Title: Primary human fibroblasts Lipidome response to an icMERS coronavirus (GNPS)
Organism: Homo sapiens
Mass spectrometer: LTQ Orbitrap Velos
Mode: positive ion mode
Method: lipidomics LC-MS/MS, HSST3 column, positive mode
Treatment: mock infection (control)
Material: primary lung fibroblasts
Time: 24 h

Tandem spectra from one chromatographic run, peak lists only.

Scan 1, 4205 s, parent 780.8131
184.172 (8) 193.201 (5) 389.417 (11) 392.338 (34) 393.405 (6) 420.438 (13) 509.617 (7) 535.663 (4) 545.708 (12) 597.638 (5) 613.873 (6) 639.671 (17) 673.944 (6) 692.893 (7) 695.825 (4) 697.934 (13) 708.960 (7) 709.976 (9) 711.944 (6) 715.920 (16) 717.958 (5) 720.906 (6) 721.633 (29) 722.801 (13) 723.902 (7) 724.851 (12) 727.934 (15) 736.855 (6) 744.971 (8) 745.820 (33) 746.969 (5) 748.857 (7) 751.706 (5) 762.722 (100) 763.734 (38) 764.857 (6)

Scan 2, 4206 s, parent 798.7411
184.017 (2) 495.530 (4) 496.512 (11) 497.537 (10) 523.542 (27) 524.567 (89) 525.525 (100) 526.532 (3) 537.595 (1) 538.620 (3) 539.669 (4) 551.620 (13) 552.610 (49) 553.563 (62) 554.381 (1) 580.596 (4) 581.594 (6) 738.908 (2) 739.678 (2) 740.826 (3) 742.878 (1) 755.701 (2) 765.414 (1) 766.761 (1) 779.940 (2) 780.879 (16) 781.864 (7)

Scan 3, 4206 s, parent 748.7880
95.085 (2) 97.101 (1) 99.080 (2) 104.107 (1) 109.101 (1) 111.117 (1) 123.116 (3) 124.999 (2) 130.086 (2) 137.133 (1) 184.073 (100) 185.077 (3) 186.077 (1) 392.387 (2) 674.750 (3) 730.783 (2)

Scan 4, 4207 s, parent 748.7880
167.061 (1) 184.008 (11) 324.382 (1) 364.260 (9) 385.275 (3) 392.474 (1) 424.459 (2) 436.518 (2) 464.548 (2) 591.476 (1) 606.906 (1) 607.713 (4) 650.830 (2) 655.839 (1) 674.859 (6) 688.770 (2) 690.927 (2) 695.836 (12) 702.904 (1) 712.862 (5) 713.853 (100) 714.910 (3) 716.891 (1) 729.948 (5) 730.841 (27) 731.822 (29) 732.615 (1)

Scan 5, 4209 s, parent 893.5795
307.350 (1) 340.027 (13) 361.358 (1) 375.455 (2) 417.488 (1) 445.699 (1) 457.418 (1) 513.420 (1) 517.866 (1) 519.585 (100) 520.257 (2) 536.701 (1) 539.496 (1) 580.771 (4) 586.674 (1) 610.693 (1) 611.620 (1) 612.675 (1) 624.666 (1) 636.692 (1) 637.695 (2) 819.788 (2) 833.799 (2) 834.810 (1) 836.999 (2) 837.898 (2) 858.857 (2) 874.938 (8) 875.974 (19) 876.709 (11)

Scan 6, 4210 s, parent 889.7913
533.637 (7) 551.699 (11) 566.641 (6) 567.710 (7) 577.679 (11) 578.662 (6) 580.655 (7) 587.706 (6) 589.712 (8) 590.692 (13) 591.718 (11) 592.722 (10) 593.737 (7) 594.726 (7) 601.681 (7) 602.705 (15) 603.764 (13) 604.687 (7) 605.629 (10) 607.669 (11) 615.692 (10) 616.709 (12) 618.721 (6) 619.683 (7) 633.786 (9) 829.208 (6) 829.927 (16) 830.989 (13) 831.891 (7) 843.055 (6) 854.009 (10) 854.880 (26) 857.980 (8) 871.073 (33) 872.013 (65) 872.979 (100)

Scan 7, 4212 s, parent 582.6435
563.925 (49) 564.998 (2) 582.652 (100)

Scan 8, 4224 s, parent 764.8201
184.057 (3) 185.079 (2) 270.214 (2) 302.261 (2) 378.394 (3) 465.416 (2) 509.664 (2) 578.773 (2) 579.631 (5) 607.044 (2) 623.569 (15) 666.740 (2) 667.831 (3) 676.759 (2) 688.925 (5) 689.814 (6) 692.792 (4) 701.866 (2) 703.872 (2) 704.607 (3) 705.414 (2) 706.776 (5) 708.808 (4) 709.678 (3) 711.956 (15) 718.870 (2) 720.695 (2) 721.746 (3) 729.094 (8) 729.931 (42) 730.866 (3) 732.669 (3) 745.998 (7) 746.895 (72) 747.880 (100) 748.852 (3)

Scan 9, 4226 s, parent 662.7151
284.266 (23) 312.352 (3) 340.344 (100) 341.144 (2) 356.399 (16) 394.472 (2) 604.588 (2) 606.702 (1) 607.505 (1) 627.766 (2) 631.779 (2) 632.767 (1) 634.059 (1) 634.793 (2) 644.705 (16) 645.745 (18) 646.535 (1)

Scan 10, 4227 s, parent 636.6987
282.315 (8) 296.359 (16) 300.355 (100) 324.395 (5) 328.398 (9) 338.408 (15) 356.423 (95) 575.782 (3) 604.825 (4) 618.805 (83) 619.701 (10)

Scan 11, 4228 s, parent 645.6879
137.097 (4) 151.124 (5) 165.210 (11) 179.187 (6) 193.174 (4) 207.212 (6) 211.265 (3) 253.304 (5) 267.267 (5) 281.257 (4) 295.283 (6) 309.335 (9) 323.370 (9) 337.377 (7) 349.388 (4) 351.403 (14) 365.425 (9) 377.435 (9) 407.464 (11) 421.517 (14) 463.558 (13) 477.555 (15) 491.570 (12) 519.677 (11) 533.593 (10) 543.698 (4) 547.672 (9) 557.622 (4) 561.701 (16) 571.696 (4) 575.784 (12) 587.551 (6) 589.826 (13) 609.719 (4) 627.724 (100) 628.643 (13)

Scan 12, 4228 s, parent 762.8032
125.000 (1) 155.117 (1) 184.073 (100) 185.076 (11) 186.077 (5)

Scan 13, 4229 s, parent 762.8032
184.067 (89) 185.048 (14) 186.013 (6) 283.282 (6) 353.435 (4) 367.449 (6) 378.354 (9) 494.682 (4) 507.542 (6) 521.723 (5) 534.695 (3) 549.528 (4) 577.628 (40) 619.188 (4) 621.667 (5) 631.844 (4) 633.799 (3) 646.826 (4) 648.904 (6) 649.805 (15) 650.740 (6) 662.839 (6) 688.899 (6) 702.777 (10) 703.790 (4) 704.794 (11) 709.948 (5) 716.981 (5) 719.953 (5) 726.902 (11) 727.862 (48) 728.949 (6) 730.912 (6) 744.097 (23) 744.964 (100) 745.887 (87)

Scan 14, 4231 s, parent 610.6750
591.992 (100) 593.095 (3)

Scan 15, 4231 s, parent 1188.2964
268.298 (1) 296.330 (4) 297.333 (1) 324.362 (2) 352.393 (3) 353.397 (1) 562.633 (1) 563.629 (1) 580.637 (93) 581.640 (89) 590.658 (2) 591.660 (3) 594.656 (2) 595.658 (3) 608.668 (95) 609.672 (100)

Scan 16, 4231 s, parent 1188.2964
563.783 (1) 580.782 (95) 581.718 (89) 582.431 (6) 594.760 (2) 595.762 (3) 608.806 (96) 609.731 (100) 610.449 (4)

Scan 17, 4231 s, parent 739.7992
132.138 (23) 133.141 (1) 296.330 (2) 352.393 (2) 590.659 (2) 608.669 (100) 609.673 (40)

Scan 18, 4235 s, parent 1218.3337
296.330 (2) 297.334 (1) 352.393 (2) 353.397 (2) 591.661 (2) 592.663 (1) 608.669 (47) 609.673 (100) 610.676 (53) 611.678 (2)

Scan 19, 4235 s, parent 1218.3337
591.806 (1) 608.875 (51) 609.764 (100) 610.718 (54)

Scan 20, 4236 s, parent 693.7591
127.135 (1) 139.158 (1) 167.215 (2) 169.203 (1) 181.212 (1) 203.190 (1) 225.252 (1) 300.325 (4) 301.360 (3) 325.307 (8) 326.222 (1) 327.362 (1) 338.420 (2) 357.395 (2) 370.420 (1) 371.413 (1) 476.569 (1) 617.510 (1) 622.943 (1) 633.733 (2) 634.695 (1) 635.690 (1) 646.769 (1) 647.749 (3) 657.810 (2) 674.887 (7) 675.985 (26) 676.792 (100) 677.833 (1)

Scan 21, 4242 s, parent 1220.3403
296.330 (1) 297.333 (2) 352.390 (1) 353.397 (2) 354.399 (1) 591.661 (1) 592.665 (2) 593.671 (1) 608.669 (16) 609.673 (67) 610.676 (100) 611.679 (66) 612.682 (16)

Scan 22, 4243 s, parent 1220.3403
608.863 (17) 609.847 (69) 610.813 (100) 611.782 (70) 612.796 (20)

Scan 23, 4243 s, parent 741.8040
132.138 (19) 133.141 (6) 296.331 (5) 297.334 (7) 298.337 (2) 352.393 (4) 353.397 (7) 354.400 (3) 591.662 (2) 592.666 (7) 608.671 (4) 609.673 (36) 610.677 (100)

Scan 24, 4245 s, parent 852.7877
524.673 (2) 525.657 (2) 549.622 (3) 550.629 (8) 551.636 (24) 552.630 (56) 553.617 (56) 577.676 (21) 578.642 (82) 579.603 (100) 580.619 (7) 581.633 (6) 605.681 (1) 606.664 (4) 607.665 (6) 834.836 (3) 835.886 (15)

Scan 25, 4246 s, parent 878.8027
549.628 (2) 550.615 (4) 551.643 (3) 576.713 (4) 577.712 (35) 578.673 (97) 579.634 (100) 580.768 (2) 603.688 (10) 604.681 (40) 605.654 (46) 606.643 (6) 607.661 (8) 632.677 (2) 633.692 (3) 844.007 (1) 860.966 (4) 861.924 (29)

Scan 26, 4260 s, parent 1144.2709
387.236 (6) 404.470 (7) 536.781 (7) 582.728 (6) 608.746 (11) 630.702 (6) 639.216 (17) 742.083 (11) 746.010 (7) 751.522 (6) 761.878 (6) 785.655 (8) 789.937 (10) 791.113 (7) 805.654 (10) 832.714 (9) 873.911 (7) 875.251 (11) 890.012 (10) 891.568 (68) 892.662 (29) 909.525 (13) 968.283 (7) 998.419 (7) 1004.160 (10) 1064.440 (9) 1084.447 (20) 1086.373 (10) 1100.259 (21) 1108.352 (8) 1109.100 (6) 1113.543 (9) 1116.320 (8) 1124.721 (7) 1126.210 (100) 1127.008 (39)

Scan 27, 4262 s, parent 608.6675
296.382 (21) 352.459 (26) 590.809 (100) 591.803 (32)

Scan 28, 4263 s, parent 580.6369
562.798 (100) 563.787 (47)

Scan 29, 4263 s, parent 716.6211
233.230 (1) 324.359 (3) 369.396 (43) 370.380 (100) 371.355 (58) 371.988 (3) 378.200 (2) 392.461 (4) 421.454 (1) 476.566 (1) 505.675 (1) 518.744 (2) 544.713 (1) 547.664 (2) 559.677 (1) 561.951 (2) 575.686 (7) 589.798 (2) 590.855 (2) 609.438 (1) 618.793 (2) 645.900 (2) 656.811 (3) 658.766 (2) 660.907 (1) 672.052 (2) 672.843 (1) 680.867 (2) 681.840 (1) 683.757 (2) 684.883 (1) 685.853 (1) 686.764 (2) 697.910 (13) 698.805 (23) 699.703 (39)

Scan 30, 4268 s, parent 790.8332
95.085 (2) 97.101 (2) 109.101 (2) 123.117 (2) 125.000 (3) 130.085 (1) 184.073 (100) 185.076 (17) 186.077 (5) 261.189 (1) 350.376 (1) 455.407 (1) 517.365 (1) 537.607 (2) 649.518 (2) 677.751 (1) 716.805 (3)

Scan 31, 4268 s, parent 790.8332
184.088 (3) 191.223 (1) 466.506 (1) 605.077 (1) 605.686 (37) 606.479 (1) 649.672 (3) 697.954 (2) 716.929 (5) 730.865 (2) 732.863 (1) 737.898 (11) 747.693 (2) 754.448 (1) 755.919 (100) 756.990 (3) 772.057 (3) 772.966 (16) 773.915 (26) 774.609 (1)

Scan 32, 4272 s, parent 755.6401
177.134 (1) 191.139 (2) 392.440 (1) 419.661 (1) 461.485 (1) 488.578 (8) 503.566 (1) 517.738 (1) 608.827 (12) 609.815 (70) 610.780 (100) 611.727 (3) 613.854 (1) 614.773 (2) 623.864 (1) 624.908 (4) 653.791 (1) 657.753 (1) 671.916 (1) 681.639 (1) 695.725 (3) 696.681 (2) 697.742 (4) 698.885 (1) 699.915 (2) 719.932 (1) 722.803 (2) 723.889 (3) 727.931 (2) 736.926 (9) 737.906 (43) 738.924 (6)

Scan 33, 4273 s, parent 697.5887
287.341 (7) 301.295 (8) 313.285 (6) 327.315 (10) 329.316 (7) 341.375 (6) 353.410 (6) 355.389 (8) 367.353 (11) 369.380 (12) 381.330 (8) 395.371 (10) 409.354 (20) 421.354 (16) 423.394 (7) 435.377 (15) 449.427 (12) 463.425 (14) 475.430 (14) 477.495 (11) 489.453 (28) 491.545 (9) 503.518 (16) 517.548 (7) 529.548 (8) 531.548 (8) 543.555 (13) 552.815 (8) 571.554 (13) 580.726 (100) 583.595 (10) 585.597 (9) 587.592 (7) 613.570 (6) 627.688 (11) 679.707 (23)

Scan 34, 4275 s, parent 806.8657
95.085 (3) 109.101 (3) 124.999 (2) 145.097 (2) 175.955 (2) 184.073 (100) 185.076 (6) 186.078 (2) 198.840 (2) 212.087 (2) 217.122 (6) 218.123 (2) 362.787 (2) 365.057 (2) 377.979 (2) 437.142 (18) 438.147 (13) 528.526 (2) 534.603 (3) 605.128 (2) 632.157 (2) 640.675 (21) 788.859 (7)

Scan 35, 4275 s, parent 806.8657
184.109 (14) 217.209 (4) 392.425 (3) 437.220 (18) 438.223 (15) 507.688 (4) 521.060 (4) 534.774 (5) 535.589 (5) 538.697 (4) 550.703 (4) 553.736 (3) 554.555 (4) 591.669 (3) 640.875 (44) 641.917 (5) 708.882 (4) 709.925 (4) 721.259 (3) 722.780 (3) 730.988 (5) 731.886 (4) 734.833 (15) 746.653 (7) 747.702 (8) 748.771 (6) 750.842 (8) 751.841 (5) 753.990 (8) 760.723 (3) 764.925 (3) 771.107 (7) 771.948 (33) 788.919 (100) 789.903 (58) 790.773 (5)

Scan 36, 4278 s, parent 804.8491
184.028 (32) 435.265 (8) 436.290 (5) 437.150 (15) 505.665 (5) 518.698 (3) 520.660 (4) 536.608 (9) 537.766 (4) 538.728 (9) 547.639 (3) 548.749 (4) 550.736 (3) 552.289 (4) 566.684 (3) 574.748 (3) 575.750 (6) 576.818 (9) 591.564 (4) 619.919 (3) 638.770 (7) 663.698 (3) 691.891 (6) 719.700 (4) 731.099 (3) 744.967 (8) 745.772 (6) 746.868 (6) 748.873 (3) 758.926 (3) 768.877 (5) 769.904 (25) 772.968 (5) 777.092 (3) 786.858 (100) 787.815 (25)

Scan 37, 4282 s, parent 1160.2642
282.311 (2) 296.330 (42) 297.333 (14) 300.324 (4) 301.329 (2) 324.359 (2) 352.392 (14) 353.396 (6) 534.597 (6) 535.597 (6) 552.606 (100) 553.609 (84) 580.637 (7) 581.640 (8) 590.659 (6) 591.663 (7) 608.668 (92) 609.672 (97) 649.005 (1)

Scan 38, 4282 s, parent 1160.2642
296.323 (1) 552.748 (79) 553.728 (73) 554.740 (1) 580.769 (7) 581.766 (6) 608.806 (93) 609.786 (100) 610.722 (3) 1143.385 (2)

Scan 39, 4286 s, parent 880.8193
524.759 (1) 551.651 (3) 552.663 (8) 553.653 (7) 577.694 (22) 578.709 (75) 579.690 (100) 580.670 (69) 581.652 (74) 582.422 (3) 592.706 (1) 593.657 (2) 605.688 (15) 606.700 (56) 607.679 (70) 608.652 (2) 609.673 (2) 634.757 (2) 635.714 (3) 862.082 (2) 863.014 (6) 863.954 (19)

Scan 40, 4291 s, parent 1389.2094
568.764 (14) 653.703 (13) 735.927 (22) 736.846 (36) 737.758 (16) 738.810 (26) 750.898 (16) 752.887 (23) 753.806 (22) 754.746 (48) 761.763 (32) 762.851 (33) 763.917 (19) 764.860 (97) 765.998 (74) 766.852 (42) 777.844 (16) 778.883 (30) 780.959 (54) 782.681 (56) 783.893 (18) 784.921 (66) 786.157 (19) 790.881 (14) 806.988 (13) 808.859 (12) 810.983 (19) 811.965 (24) 812.887 (14) 1301.451 (14) 1329.452 (11) 1330.294 (14) 1331.528 (17) 1353.445 (11) 1357.032 (22) 1371.480 (100)
